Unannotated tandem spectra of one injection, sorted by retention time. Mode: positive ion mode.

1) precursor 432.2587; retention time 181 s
416.2436 100.0 | 415.2415 96.1
373.1995 15.2 | 398.2253 12.4
397.3279 11.1 | 375.2614 10.2
387.2890 9.8 | 345.0251 8.9
382.2666 8.8 | 389.3830 7.4
358.9411 6.7 | 320.9428 6.6
343.1839 6.2 | 123.0363 5.7
401.2823 5.6 | 356.2529 5.0
329.1612 5.0 | 371.3181 5.0
209.0114 4.7 | 153.1550 4.7
391.1578 4.7 | 141.1322 4.4

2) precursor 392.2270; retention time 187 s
337.0289 100.0 | 375.2047 62.2
374.2597 37.4 | 357.1805 23.2
113.0648 18.9 | 157.1296 18.5
97.1044 14.2 | 99.1280 14.1
373.3365 8.7 | 332.2640 8.6
356.2757 8.5 | 123.1360 8.1
341.1448 8.0 | 111.0979 7.9
149.0514 6.9 | 262.2966 6.9
115.1507 6.7 | 360.2294 6.3
329.2251 6.3 | 127.1055 6.0
109.1169 5.8 | 125.0818 5.6

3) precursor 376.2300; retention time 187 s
359.2082 100.0 | 157.0597 46.0
341.2650 35.6 | 99.0559 34.1
358.3998 29.5 | 113.0720 10.8
340.6596 8.9 | 123.0824 7.5
111.0832 7.1 | 169.0492 6.7
331.2829 6.5 | 313.1778 6.5
101.1077 6.2 | 246.1817 5.7
125.0924 5.2 | 115.1414 5.0
109.0896 4.6 | 316.3100 4.6
141.1187 4.0 | 299.2404 4.0
301.1459 3.8 | 181.2193 3.8

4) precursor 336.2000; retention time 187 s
277.1417 100.0 | 318.2070 77.9
97.0643 53.9 | 164.1063 45.0
123.0804 44.6 | 318.2419 40.5
204.1378 39.9 | 124.0832 35.5
222.1487 35.4 | 162.1264 35.0
138.0907 32.9 | 115.0760 30.2
101.0591 27.8 | 276.1940 23.4
290.2183 20.8 | 221.2236 18.1
147.8608 17.8 | 102.9435 16.5
124.0200 16.4 | 198.7935 14.9

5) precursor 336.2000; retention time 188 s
277.1664 100.0 | 318.2814 76.9
319.2760 44.1 | 300.1486 13.0
97.0854 11.5 | 99.0699 10.1
123.1248 9.6 | 101.1409 9.5
115.1429 9.3 | 301.2438 8.6
248.2481 7.3 | 131.0471 7.3
113.1168 6.5 | 290.2313 6.0
285.2022 5.8 | 206.0944 5.6
175.1913 4.9 | 111.1500 4.8
269.2576 4.5 | 192.2096 4.0
189.1780 3.9 | 151.8359 3.8

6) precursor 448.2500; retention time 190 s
431.2347 100.0 | 430.3376 29.2
413.2116 25.2 | 318.2117 21.5
169.1116 20.7 | 99.0417 14.1
123.1477 13.3 | 97.1293 12.7
115.1101 12.2 | 113.1032 12.0
371.2969 10.6 | 157.0998 10.1
141.1720 9.8 | 385.2638 9.1
429.3862 9.0 | 388.2368 8.1
125.0604 7.7 | 403.2899 7.2
109.0438 7.1 | 243.1421 6.5
111.0956 6.3 | 153.0931 6.1

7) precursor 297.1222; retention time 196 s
279.1866 100.0 | 255.1078 28.3
251.1571 16.3 | 261.2041 11.1
209.1191 10.5 | 237.1390 8.9
269.1981 6.4 | 238.9948 6.3
233.2292 4.4 | 123.0702 4.1
183.1955 3.6 | 165.2079 3.5
137.1326 3.4 | 169.1042 3.1
179.1951 2.9 | 139.1488 2.8
195.2363 2.8 | 235.1988 2.8
223.1461 2.7 | 280.2330 2.7
243.2552 2.5 | 253.2275 2.1

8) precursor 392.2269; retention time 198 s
375.1623 100.0 | 374.2975 75.0
357.2279 36.5 | 99.0940 33.7
113.0602 29.2 | 157.1461 25.4
97.0059 22.3 | 329.3143 21.1
111.0592 15.8 | 341.0969 15.7
114.9989 14.8 | 123.0720 13.1
373.3204 12.2 | 262.2575 11.9
356.2312 10.3 | 95.0746 8.8
109.1339 8.6 | 171.1035 8.6
101.0336 8.4 | 149.0518 8.4
334.1384 8.3 | 332.2709 8.0

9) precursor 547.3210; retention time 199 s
529.2113 100.0 | 530.2938 65.1
417.3176 28.8 | 512.3560 18.9
449.2453 18.2 | 489.2372 17.2
487.3531 16.4 | 515.3271 14.5
503.4024 10.4 | 459.3393 10.3
511.3185 9.6 | 361.3583 7.9
357.1345 7.4 | 475.2175 7.0
227.1991 6.6 | 228.0674 6.5
538.5212 6.1 | 433.1894 6.1
319.2800 5.8 | 457.3994 5.8
471.3659 5.7 | 245.2592 5.6

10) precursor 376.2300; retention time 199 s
359.1956 100.0 | 157.0219 65.1
341.0628 51.1 | 99.0383 40.8
97.1085 15.6 | 113.0363 14.0
169.1454 13.7 | 209.1590 10.2
123.1000 9.9 | 313.2427 9.5
299.2201 9.0 | 115.1462 8.3
111.1383 8.3 | 357.4291 7.3
316.3665 7.1 | 325.2090 6.0
125.0710 6.0 | 331.2959 5.9
101.1381 5.7 | 109.1243 5.5
300.9658 5.3 | 141.1375 5.0

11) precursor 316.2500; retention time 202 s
257.1866 100.0 | 85.0777 20.3
299.1705 12.3 | 155.1539 8.8
298.2990 2.3 | 239.1940 2.1
281.1533 1.2 | 271.2308 1.0

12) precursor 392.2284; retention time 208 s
375.2345 100.0 | 374.3097 62.9
357.1990 49.3 | 113.0650 34.1
157.0067 27.3 | 99.0653 23.9
373.3438 18.2 | 332.1464 15.3
329.2462 14.3 | 341.3123 12.3
123.0215 11.9 | 115.1519 11.8
101.0940 11.3 | 149.0286 10.9
169.1492 10.8 | 262.1867 10.8
111.1252 10.7 | 125.0762 8.7
333.2652 8.7 | 127.1717 8.5
167.0338 7.9 | 141.1457 7.7

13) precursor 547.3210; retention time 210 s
529.3788 100.0 | 530.3704 82.4
417.3326 57.6 | 528.7308 34.7
512.2562 29.3 | 487.3866 25.2
449.2193 17.2 | 427.3026 12.2
489.3494 11.9 | 459.3755 11.7
501.3347 11.6 | 433.3616 10.2
503.3977 10.2 | 511.3728 10.0
373.0721 9.9 | 515.2913 9.5
343.2796 8.5 | 228.1980 8.3
341.2273 8.3 | 485.3369 8.2
269.2529 7.9 | 227.2151 7.8

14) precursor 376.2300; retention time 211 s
359.2264 100.0 | 157.0276 49.9
341.1654 43.8 | 99.0519 31.9
358.3438 21.6 | 97.0749 11.3
113.0486 10.2 | 299.1698 9.5
169.1102 8.6 | 141.0439 8.1
123.0830 7.1 | 246.1394 6.8
313.1082 6.7 | 331.2398 6.5
115.0526 6.2 | 357.3204 5.5
111.0822 4.7 | 301.1587 4.6
171.1968 4.4 | 153.0960 3.8
125.0941 3.7 | 316.1884 3.3

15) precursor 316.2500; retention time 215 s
257.1846 100.0 | 299.1980 82.0
85.0477 25.6 | 281.1274 13.6
239.1731 11.0 | 257.8756 7.1
271.2899 3.8 | 280.1767 3.2
288.2836 2.9 | 189.1526 2.4
253.1910 2.4 | 181.1764 2.4
123.1549 2.2 | 187.1478 2.0
243.2177 1.9 | 171.1394 1.8
221.2762 1.7 | 241.1736 1.7
211.2081 1.5 | 113.0997 1.4
111.1152 1.3 | 285.2268 1.3

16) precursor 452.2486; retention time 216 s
332.1329 100.0 | 396.1045 89.9
388.1957 68.2 | 434.1547 62.9
378.0937 43.8 | 331.1314 28.1
395.1014 25.4 | 99.0437 18.2
97.0643 13.1 | 370.1877 12.6
339.0410 12.0 | 340.0413 9.6
115.0748 9.5 | 377.0930 9.0
223.0930 8.7 | 165.0307 7.9
123.0411 7.8 | 163.9553 6.4
167.1206 6.2 | 166.0337 6.0
135.0216 5.4 | 131.0694 5.4

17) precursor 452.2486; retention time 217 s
434.2864 100.0 | 396.1760 59.6
388.2531 40.0 | 435.2841 33.5
433.3906 29.7 | 395.1818 27.7
99.0555 16.9 | 392.2400 13.7
157.1168 12.2 | 97.0913 12.0
123.1522 11.3 | 322.2850 10.6
416.4009 9.3 | 101.0878 9.2
111.1208 9.1 | 443.8551 9.1
417.2537 8.7 | 394.3779 8.5
378.2866 8.1 | 391.3185 6.6
364.3002 5.8 | 321.2888 5.8

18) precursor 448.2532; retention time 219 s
431.2603 100.0 | 430.4339 46.1
318.1923 43.2 | 413.2350 34.6
169.0742 33.9 | 99.0531 20.5
429.4910 19.9 | 123.0576 19.2
115.0424 19.0 | 113.0632 16.5
109.0587 13.3 | 97.1122 13.3
141.1129 13.0 | 381.2383 11.0
371.3035 11.0 | 157.1111 10.4
101.0729 9.9 | 111.0686 9.5
139.0712 9.1 | 412.4023 8.9
385.3313 8.7 | 125.1152 8.4

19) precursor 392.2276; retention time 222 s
375.2178 100.0 | 374.2997 58.8
357.2460 49.5 | 113.0618 28.6
99.0598 28.2 | 157.1132 22.7
97.0543 21.3 | 373.4050 16.8
115.0586 14.4 | 111.1068 14.0
123.0807 13.0 | 341.2254 13.0
169.1627 11.3 | 332.4049 10.3
149.0077 10.0 | 356.2632 9.4
127.1556 9.3 | 329.2344 9.2
262.1873 8.7 | 279.2322 8.5
101.1027 8.3 | 280.2330 8.2

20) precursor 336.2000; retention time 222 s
318.2122 100.0 | 123.0808 82.9
222.1488 60.9 | 101.0593 43.1
203.9808 37.9 | 205.8841 36.4
152.0320 34.8 | 202.1051 34.6
317.3805 32.6 | 118.8579 32.4
262.7796 32.0 | 334.6956 31.3
116.1561 31.2 | 134.0215 29.9

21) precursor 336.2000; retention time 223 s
318.1843 100.0 | 319.2290 38.6
215.2071 23.7 | 101.1254 16.1
300.2326 14.9 | 123.1132 13.5
276.2570 11.6 | 278.0230 11.5
97.0796 9.6 | 222.1710 9.6
112.9185 9.4 | 290.3339 8.9
115.1486 8.8 | 111.0152 6.9
274.2079 6.5 | 158.8140 5.8
99.1025 5.4 | 294.2271 5.4
292.1446 5.0 | 131.0507 4.8
285.1506 4.6 | 301.2327 4.4

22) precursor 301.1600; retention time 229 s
283.1743 100.0 | 284.1472 31.3
255.1748 30.0 | 240.1767 29.1
241.1209 21.7 | 259.1949 14.3
273.1689 13.6 | 213.1387 12.1
257.0952 11.8 | 243.1791 8.5
123.1650 8.4 | 245.1204 8.2
177.1545 7.9 | 201.1379 7.9
231.2771 7.7 | 227.2440 7.7
191.1606 7.0 | 189.1546 6.5
223.1403 6.4 | 181.1721 6.2
137.1411 5.8 | 155.1808 5.3

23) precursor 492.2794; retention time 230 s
474.4184 100.0 | 492.2754 95.0
475.2176 89.9 | 362.2184 49.0
457.3094 34.8 | 432.2488 29.1
473.5773 23.5 | 157.0781 21.2
123.1291 20.4 | 113.0897 19.0
115.0523 14.3 | 111.0211 13.9
109.0951 10.5 | 137.1126 10.3
141.1447 10.3 | 456.3846 9.9
425.2656 9.2 | 248.1165 9.0
404.3265 9.0 | 434.3249 8.7
165.1141 8.5 | 429.3867 8.0

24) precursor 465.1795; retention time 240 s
433.1567 100.0 | 409.1430 67.4
387.2048 63.0 | 447.3351 7.8
331.2395 4.1 | 377.1758 2.9
433.7613 2.8 | 408.2650 2.4
446.3489 2.1 | 405.2799 1.9
409.8045 1.8 | 387.8105 1.4
429.3339 1.3 | 369.2284 1.1

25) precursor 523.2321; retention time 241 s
505.3344 100.0 | 465.2177 94.9
463.1376 58.4 | 514.7620 43.8
504.4526 42.6 | 506.3293 39.3
393.2971 29.2 | 279.0608 25.0
487.2370 21.2 | 435.2576 19.6
477.3581 19.5 | 335.1907 19.0
293.1735 16.0 | 351.2410 15.7
449.2791 14.8 | 337.1492 13.6
409.2555 12.8 | 461.4377 12.1
309.1713 11.8 | 425.1584 11.8
353.1760 11.6 | 407.2329 10.5

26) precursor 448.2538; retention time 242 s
392.1600 100.0 | 431.2794 93.3
430.4633 64.0 | 318.2345 34.9
413.3004 30.9 | 169.1233 30.0
429.4186 26.4 | 274.2487 25.6
273.2064 22.3 | 157.0790 17.5
115.1138 17.1 | 371.1918 15.4
99.0800 14.0 | 97.0900 12.4
109.0138 12.3 | 113.0479 12.0
123.1610 10.9 | 403.2933 9.3
204.1520 9.3 | 402.4370 9.1
111.1033 9.1 | 381.2590 8.6

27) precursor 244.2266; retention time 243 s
100.1058 100.0 | 226.2250 62.0
227.1914 43.7 | 104.1236 7.7
198.2128 3.2 | 58.0184 1.5

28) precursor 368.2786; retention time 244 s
368.2741 100.0 | 189.1456 24.4
207.1817 13.2 | 309.2243 11.3
85.0305 11.0 | 350.2463 3.9
123.0782 3.6 | 157.0658 3.5
133.0229 2.3 | 109.0802 2.1
147.1287 1.7 | 351.1866 1.6
253.1866 1.4 | 165.1806 1.3
163.1862 1.2 | 161.0919 1.2
137.0526 1.1 | 308.2639 1.0
239.1566 1.0 | 144.0739 1.0
119.0368 0.9 | 149.1651 0.9

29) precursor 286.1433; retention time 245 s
201.0075 100.0 | 269.1190 29.5
268.2141 15.9 | 240.1757 3.4
251.1835 3.0 | 267.1195 3.0
227.1178 2.5 | 226.2665 2.5
167.1269 2.4 | 173.1989 2.1
241.1581 2.1 | 183.1915 1.9
244.2699 1.9 | 239.0980 1.7
250.2703 1.7 | 258.2437 1.7
212.0266 1.6 | 123.1021 1.6
112.1088 1.5 | 201.9647 1.5
135.1038 1.4 | 136.9623 1.4

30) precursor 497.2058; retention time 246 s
419.1959 100.0 | 465.1505 58.6
401.2120 43.6 | 479.1458 31.9
447.1498 22.0 | 197.0193 13.1
440.1440 7.4 | 441.1391 7.4
409.1163 3.2 | 301.0781 2.6
439.2188 2.5 | 418.1595 1.9
367.1877 1.8 | 419.8293 1.7
371.2542 1.6 | 245.0612 1.6
437.2807 1.4 | 370.1938 1.2
253.1838 1.1

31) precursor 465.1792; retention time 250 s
433.2058 100.0 | 409.1425 71.7
387.2116 58.7 | 331.2102 3.9
377.1230 3.1 | 447.3370 3.0
409.7740 1.9 | 387.8319 1.5

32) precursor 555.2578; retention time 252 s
497.2408 100.0 | 537.3898 14.8
496.5762 11.3 | 465.3838 9.7
425.2305 8.8 | 546.9617 7.7
311.1022 6.2 | 492.9474 5.7
495.3194 5.6 | 467.3243 4.9
536.3875 3.4 | 481.3416 3.3
309.1898 3.2 | 538.3961 3.1
423.3150 2.9 | 498.9477 2.9
295.1160 2.9 | 367.2837 2.9
519.3936 2.8 | 253.1779 2.7
351.2503 2.6 | 457.1328 2.4

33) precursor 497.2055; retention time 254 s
419.2794 100.0 | 465.1917 56.8
401.2501 42.3 | 479.2222 27.5
447.2010 21.0 | 197.0646 12.6
440.1725 5.6 | 441.1600 5.6
301.1765 2.5 | 409.2513 2.3
439.1437 2.2 | 371.3138 1.2
245.1548 1.2

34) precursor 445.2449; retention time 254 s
427.2715 100.0 | 428.2356 57.1
429.1105 41.8 | 436.7144 35.0
409.2428 27.2 | 385.1879 18.3
271.1982 16.9 | 399.2916 16.0
387.3061 14.7 | 410.2394 12.6
313.0045 11.9 | 347.1999 11.4
426.4251 10.0 | 311.1608 8.3
382.1722 7.9 | 401.3899 7.7
357.2578 7.6 | 400.2645 7.5
369.2824 7.4 | 389.3002 7.1
122.9687 7.0 | 315.1798 6.8

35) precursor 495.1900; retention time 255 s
439.1331 100.0 | 369.1898 12.3
195.0349 2.4 | 439.8977 2.3
477.3140 2.2 | 313.0978 1.5
435.2624 1.3 | 365.1274 1.2
476.4972 1.1

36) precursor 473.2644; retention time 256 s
455.2924 100.0 | 456.2539 66.0
454.4311 19.7 | 437.4829 17.7
385.0805 16.3 | 413.2635 16.0
343.1685 15.6 | 438.3381 14.1
427.3578 14.0 | 409.2292 12.8
415.3457 12.3 | 283.1552 9.7
417.2433 8.5 | 269.1479 8.3
181.0572 7.9 | 410.2640 7.8
429.2671 7.5 | 369.2275 7.4
399.2814 7.4 | 464.7952 7.2
255.1572 7.1 | 341.2094 7.0

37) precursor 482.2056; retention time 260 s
465.2444 100.0 | 464.4639 19.2
463.3757 8.5 | 421.2842 5.6
422.2317 3.5 | 447.2809 2.8
423.3177 2.5 | 437.3937 2.4
352.2538 2.3 | 351.2713 2.3
367.1757 2.3 | 309.1152 2.1
393.4611 2.0 | 251.2622 1.9
237.1784 1.8 | 424.2890 1.8
295.2106 1.7 | 381.1979 1.7
123.0658 1.6 | 323.2418 1.5
311.1916 1.4 | 365.2558 1.3

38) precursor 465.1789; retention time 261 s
433.1985 100.0 | 409.1915 73.2
387.2278 63.4 | 331.1689 3.8
408.3243 2.8 | 377.1092 2.8
387.8354 1.8 | 447.3124 1.1

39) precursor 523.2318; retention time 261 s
465.1681 100.0 | 505.4009 19.4
463.3177 9.5 | 435.2824 5.3
279.0002 5.1 | 504.6725 4.9
337.3426 4.7 | 393.1783 4.7
488.3140 4.7 | 423.2828 4.7
445.2820 4.3 | 237.1716 4.2
461.3207 3.6 | 477.3807 3.4
365.2532 3.4 | 391.2757 3.3
219.1243 3.3 | 451.4817 3.1
409.1525 3.0 | 425.1477 2.9
379.1894 2.9 | 459.1084 2.9

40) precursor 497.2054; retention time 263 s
419.2216 100.0 | 465.1938 57.1
401.2136 44.5 | 479.2086 27.9
447.1851 23.1 | 197.0806 13.8
440.1737 7.3 | 441.1500 7.1
301.1183 2.8 | 409.1642 1.9
439.1607 1.8 | 371.2271 1.5
245.0972 1.4

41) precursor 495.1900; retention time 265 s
439.1754 100.0 | 369.2310 11.1
195.0659 2.5 | 439.8448 2.0
313.1664 1.6 | 383.1943 1.2

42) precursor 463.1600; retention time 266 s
407.1013 100.0 | 463.1636 27.5
351.0391 20.7 | 275.0078 13.2
147.1168 1.3 | 177.0309 1.2

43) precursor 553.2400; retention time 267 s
495.1901 100.0 | 553.2427 30.2
439.1285 25.9 | 123.0416 15.1
193.0840 12.1 | 309.1314 11.7
251.1280 10.3 | 237.1090 8.6
309.1670 8.0 | 239.1233 7.6
223.0900 7.1 | 381.1697 7.0
270.9218 6.9 | 137.0555 6.5
160.1514 6.0 | 204.8257 5.9
500.3146 5.7 | 367.1845 5.7
176.9003 5.5 | 288.8247 5.5
256.0313 5.5 | 151.1461 5.3

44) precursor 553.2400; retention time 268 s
495.2487 100.0 | 535.4595 10.9
465.3511 9.1 | 544.1190 8.4
466.2758 8.0 | 423.1054 6.6
309.2830 4.8 | 493.3944 4.2
534.4533 3.2 | 439.3344 3.1
379.2085 3.0 | 479.4295 2.7
221.1129 2.3 | 323.2151 2.3
365.3109 2.2 | 281.2549 2.1
279.2819 1.8 | 539.9476 1.7
463.4789 1.7 | 381.3041 1.7
355.2978 1.6 | 367.2629 1.5

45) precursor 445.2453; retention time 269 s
427.2665 100.0 | 428.2710 61.7
429.1277 29.9 | 409.4102 24.0
426.1771 20.4 | 436.7989 14.7
401.2476 12.1 | 385.1735 10.7
399.3651 10.5 | 410.4001 10.2
347.1201 9.6 | 387.3604 8.8
369.3123 7.7 | 255.1239 7.5
123.1056 7.1 | 371.2036 6.6
327.2025 6.1 | 412.8505 5.9
315.2003 5.9 | 227.1917 5.7
389.2187 5.7 | 211.2211 5.4

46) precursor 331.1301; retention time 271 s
275.0382 100.0 | 175.0220 72.2
231.0827 40.5 | 313.2018 11.2
227.1295 10.2 | 83.0739 9.4
181.0415 6.8 | 101.0213 4.6
271.1808 2.8 | 301.1873 2.6
284.9980 2.0 | 314.1497 1.7
253.1339 1.6 | 295.1604 1.4
203.1679 1.2 | 243.2515 1.1
270.2370 1.0

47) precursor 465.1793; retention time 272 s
433.1903 100.0 | 387.2216 62.2
409.1901 31.5 | 331.2172 3.9
377.2003 2.3 | 408.2621 1.9
387.8363 1.4 | 434.0099 1.4
369.2035 1.1

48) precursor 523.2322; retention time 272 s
465.2416 100.0 | 504.6108 9.1
505.5186 6.5 | 463.4695 6.0
506.4433 4.7 | 335.2194 3.6
279.1430 3.2 | 473.4810 3.1
403.3681 2.9 | 393.3445 2.9
466.1232 2.6 | 462.2050 2.6
251.2709 2.4 | 435.3455 2.4
479.5712 1.9 | 514.4489 1.8
437.4576 1.7 | 449.2873 1.7
243.2715 1.7 | 311.1890 1.5
351.3122 1.5 | 419.5023 1.5

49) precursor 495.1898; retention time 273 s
439.1121 100.0 | 369.1758 10.4
195.0432 2.8 | 439.8131 2.4
313.1278 1.3 | 383.1503 1.0

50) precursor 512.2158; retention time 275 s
495.2874 100.0 | 494.5856 33.7
467.2080 27.8 | 466.2004 18.0
503.0407 11.5 | 477.2841 6.0
452.2497 5.9 | 504.0728 5.2
493.3325 5.0 | 454.3667 4.2
382.1537 4.1 | 453.3373 3.6
381.1868 3.3 | 184.0990 3.3
459.1309 3.2 | 434.3180 3.1
253.1642 2.9 | 423.3194 2.9
424.2169 2.8 | 435.2525 2.8
265.2245 2.7 | 267.1793 2.7

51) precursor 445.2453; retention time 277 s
427.3689 100.0 | 428.3784 78.6
385.3145 45.7 | 429.2404 33.8
410.2318 20.1 | 315.0729 19.5
436.8692 18.4 | 399.4807 17.4
383.3316 15.7 | 253.2948 15.6
426.2803 14.9 | 409.4448 14.6
394.2330 10.8 | 212.1256 9.2
313.1724 9.2 | 300.1048 8.8
341.1374 8.2 | 373.0031 8.0
241.1452 7.8 | 370.1014 6.8
403.3785 6.7 | 149.1723 6.2

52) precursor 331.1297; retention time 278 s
275.0699 100.0 | 174.9814 72.8
231.0612 42.5 | 83.0286 11.7
227.0355 10.2 | 313.1536 9.0
181.0751 6.9 | 283.1897 1.9
314.0601 1.9 | 275.7073 1.9
301.1367 1.7 | 253.1163 1.3
271.2505 1.1

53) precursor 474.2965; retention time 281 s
457.2346 100.0 | 456.3966 33.5
387.0888 30.5 | 439.2534 25.6
474.3030 19.0 | 455.2917 15.5
397.2326 11.8 | 411.2366 7.0
438.4443 7.0 | 255.0878 6.9
123.0984 5.8 | 429.3046 5.6
113.1246 5.3 | 437.4391 5.3
169.0502 5.2 | 465.7219 4.7
399.2407 4.4 | 414.2039 4.4
423.3607 4.3 | 137.0352 4.3
155.0568 4.2 | 109.0490 4.1

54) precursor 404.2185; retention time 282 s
387.2353 100.0 | 386.3813 23.5
369.2409 14.0 | 385.3136 9.5
341.2993 9.3 | 330.3022 6.9
99.1017 6.3 | 359.3061 6.1
157.1702 5.8 | 311.6697 5.7
274.2657 4.8 | 123.1156 4.7
327.2488 4.5 | 115.0726 4.4
344.2160 4.2 | 187.2127 3.7
329.2296 3.6 | 125.1642 3.6
139.1668 3.4 | 353.1077 3.2
127.1420 3.1 | 169.1817 3.0

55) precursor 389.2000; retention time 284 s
333.1355 100.0 | 389.1974 38.0
332.1335 31.6 | 277.0721 3.4
331.1289 2.6 | 276.0734 1.5
176.0185 1.5 | 353.2570 1.4
339.8211 1.4 | 349.7964 1.4
381.7634 1.3 | 325.0537 1.2
166.0734 1.0

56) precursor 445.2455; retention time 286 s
427.3330 100.0 | 428.3306 46.9
436.8670 20.3 | 325.0621 20.0
409.3069 18.9 | 263.1453 14.3
385.3059 14.2 | 429.1815 14.1
399.3445 10.9 | 363.3481 10.3
401.3852 9.9 | 303.2838 9.3
387.1411 9.0 | 381.4457 8.6
153.1294 8.4 | 347.0193 8.0
257.1710 7.9 | 382.4379 7.9
159.1791 6.5 | 403.3869 6.5
385.9754 6.5 | 263.7609 6.4

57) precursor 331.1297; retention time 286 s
275.0225 100.0 | 174.9915 78.0
231.0659 45.8 | 227.0059 10.2
83.0609 9.9 | 313.1570 8.3
180.9815 7.4 | 101.0553 5.2
314.2465 2.7 | 301.1753 2.2
271.2282 1.4 | 283.1195 1.2
285.1918 1.2 | 273.3261 1.1

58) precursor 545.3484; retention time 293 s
527.2095 100.0 | 528.2732 63.5
478.2591 40.7 | 485.1598 30.2
415.3326 20.6 | 457.2782 20.1
510.3828 18.1 | 487.3109 15.4
509.4340 14.3 | 468.3351 13.0
255.2346 11.8 | 513.2709 9.9
499.2588 9.5 | 501.4310 8.6
283.0887 8.4 | 253.1169 8.2
313.1307 8.1 | 469.3386 7.8
463.1402 7.3 | 123.0316 7.3
445.2939 7.3 | 311.1453 7.2

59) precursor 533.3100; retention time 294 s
515.4038 100.0 | 516.3831 37.8
487.3886 32.4 | 488.3431 30.8
524.8223 29.0 | 473.2831 28.3
403.3247 26.7 | 514.7042 23.2
497.4066 17.2 | 498.3183 13.8
445.3715 13.4 | 475.3669 11.8
489.3744 9.9 | 459.3046 9.2
471.3939 8.1 | 435.2036 8.1
431.3410 7.8 | 401.3274 7.4
419.2000 7.3 | 456.2675 7.0
289.2144 7.0 | 443.2505 7.0

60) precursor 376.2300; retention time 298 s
359.2287 100.0 | 157.0506 60.3
341.2378 40.6 | 99.0648 40.2
320.1381 29.3 | 358.3541 27.3
319.2085 10.3 | 357.4378 9.9
113.0618 9.9 | 299.1050 9.7
316.2255 9.2 | 169.0985 8.9
123.1415 7.8 | 115.0763 7.5
141.0933 7.2 | 111.0965 6.5
109.1194 6.0 | 301.2582 5.4
313.3468 4.9 | 101.1305 4.6
171.1726 4.4 | 151.1295 4.4

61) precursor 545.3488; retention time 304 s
527.3580 100.0 | 545.3495 98.2
528.3280 55.4 | 488.3674 43.0
487.5162 26.6 | 415.1835 24.4
450.1129 21.7 | 526.3453 19.6
485.1497 19.4 | 510.3629 14.8
469.3286 12.9 | 509.2401 12.7
499.3849 12.7 | 455.3200 11.9
457.2302 11.0 | 449.1283 11.0
447.2786 10.5 | 283.1740 9.9
513.3987 9.3 | 501.3528 8.8
255.1866 8.5 | 468.3925 8.3

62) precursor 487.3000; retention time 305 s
375.1714 100.0 | 431.2342 24.7
319.1091 10.8

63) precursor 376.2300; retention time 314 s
320.1537 100.0 | 359.1946 57.7
319.1467 44.3 | 157.0492 31.3
341.2860 23.0 | 99.0553 20.7
358.3506 15.7 | 97.0417 8.1
113.1008 6.7 | 357.4030 4.9
123.1117 4.6 | 115.1372 4.6
299.2482 4.5 | 141.0438 4.2
263.1817 4.1 | 125.1377 3.4
169.0447 3.3 | 331.3064 3.3
139.0957 3.2 | 316.2934 3.1
101.0971 2.9 | 264.1786 2.9

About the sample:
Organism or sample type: Homo sapiens
MS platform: LTQ Velos ETD
Study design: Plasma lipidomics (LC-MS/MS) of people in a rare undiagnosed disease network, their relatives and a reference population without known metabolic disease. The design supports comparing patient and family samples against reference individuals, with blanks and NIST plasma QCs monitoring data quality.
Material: blood plasma
Clinical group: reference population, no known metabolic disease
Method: LC-MS/MS lipidomics positive mode
Title: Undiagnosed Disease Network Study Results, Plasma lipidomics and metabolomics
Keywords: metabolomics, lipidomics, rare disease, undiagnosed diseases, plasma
